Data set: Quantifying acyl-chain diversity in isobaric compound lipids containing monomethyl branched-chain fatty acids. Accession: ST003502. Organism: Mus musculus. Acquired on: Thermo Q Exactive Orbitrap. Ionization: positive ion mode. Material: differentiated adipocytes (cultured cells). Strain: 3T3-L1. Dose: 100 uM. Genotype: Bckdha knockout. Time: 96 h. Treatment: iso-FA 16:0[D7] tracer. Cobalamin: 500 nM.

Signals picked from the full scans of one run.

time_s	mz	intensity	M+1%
1502	558.5472	9.4e5	-
1502	923.8742	4.6e5	-
1502	921.8619	3.3e5	-
1502	413.2657	1.6e6	28
1502	732.5526	1.5e6	-
1502	845.8260	1.3e6	-
1502	873.8579	1.2e6	67
1502	758.5688	7.7e5	-
1502	741.6129	7.5e5	-
1502	261.1479	4.2e5	-
1502	871.9133	4.1e5	-
1502	534.4513	3.4e5	-
1503	867.8134	2.7e6	59
1503	450.3572	2.0e6	28
1503	927.7395	1.8e6	66
1503	944.8598	6.2e5	64
1503	842.8772	5.7e5	-
1503	951.8169	5.2e5	-
1503	881.6993	5.0e5	-
1503	546.3999	3.4e5	-
1504	865.7243	2.5e6	61
1505	448.3498	4.7e5	-
1506	919.8514	1.4e6	35
1506	564.5058	6.1e5	-
1506	936.8011	6.0e5	94
1506	589.5183	3.7e5	-
1507	760.5845	2.4e6	51
1507	732.5535	2.0e6	-
1507	901.7248	1.9e6	69
1507	766.6902	1.5e6	66
1507	790.6929	1.4e6	-
1507	683.5995	1.3e6	51
1507	804.7439	1.1e6	63
1507	750.5594	1.1e6	-
1507	561.4874	1.0e6	48
1507	764.6777	6.7e5	-
1507	845.7423	6.2e5	-
1507	968.8621	4.5e5	-
1507	954.8453	4.2e5	-
1507	868.7374	3.6e5	-
1508	850.8561	3.3e6	-
1508	1658.5186	1.0e6	94
1508	840.7907	9.5e5	-
1508	876.8688	7.5e5	-
1508	857.7710	2.7e6	53
1508	1660.6108	2.4e6	124
1508	903.7392	1.8e6	56
1508	877.8732	1.3e6	-
1508	533.4925	8.3e5	38
1508	1655.6468	8.0e5	87
1508	819.8151	7.2e5	82
1508	834.6721	6.8e5	-
1508	966.8472	4.9e5	68
1508	913.7979	4.1e5	-
1508	209.4598	3.5e5	-
1509	700.6255	1.9e6	47
1509	563.5027	1.4e6	-
1509	834.8221	1.1e6	-
1509	1632.5014	1.0e6	105
1509	905.9114	9.8e5	-
1509	919.9271	9.2e5	-
1509	891.8949	8.3e5	-
1509	209.2090	6.1e5	-
1509	829.6690	5.8e5	-
1509	975.9058	5.3e5	-
1509	564.5836	4.2e5	-
1510	892.8341	2.7e6	81
1510	535.4715	1.9e6	42
1510	531.5186	1.8e6	28
1510	851.8591	1.7e6	-
1510	537.4877	1.1e6	52
1510	537.5593	9.4e5	47
1510	577.5184	8.7e5	-
1510	956.8624	6.5e5	-
1510	947.8758	4.6e5	-
1510	927.8149	3.6e5	-
1511	910.7852	2.7e6	61
1511	852.8703	2.3e6	51
1511	861.8475	1.4e6	-
1511	890.8869	9.0e5	-
1511	1634.5960	7.1e5	148
1511	824.8428	6.2e5	66
1511	831.7584	5.6e5	-
1511	949.8896	4.3e5	-
1511	621.4875	3.4e5	-
1512	509.4560	1.3e6	43
1512	932.9344	1.1e6	-
1512	778.7271	1.0e6	-
1512	866.8131	9.9e5	-
1512	943.8513	5.0e5	-
1512	946.9499	4.4e5	-
1513	886.7852	2.9e6	60
1513	852.8013	1.7e6	-
1513	787.6781	7.9e5	68
1513	507.4769	7.0e5	-
1513	552.5068	4.4e5	-
1514	1679.5788	1.1e6	118
1514	914.8159	5.1e5	-
1514	481.4609	3.6e5	-
1514	779.7320	9.0e5	-
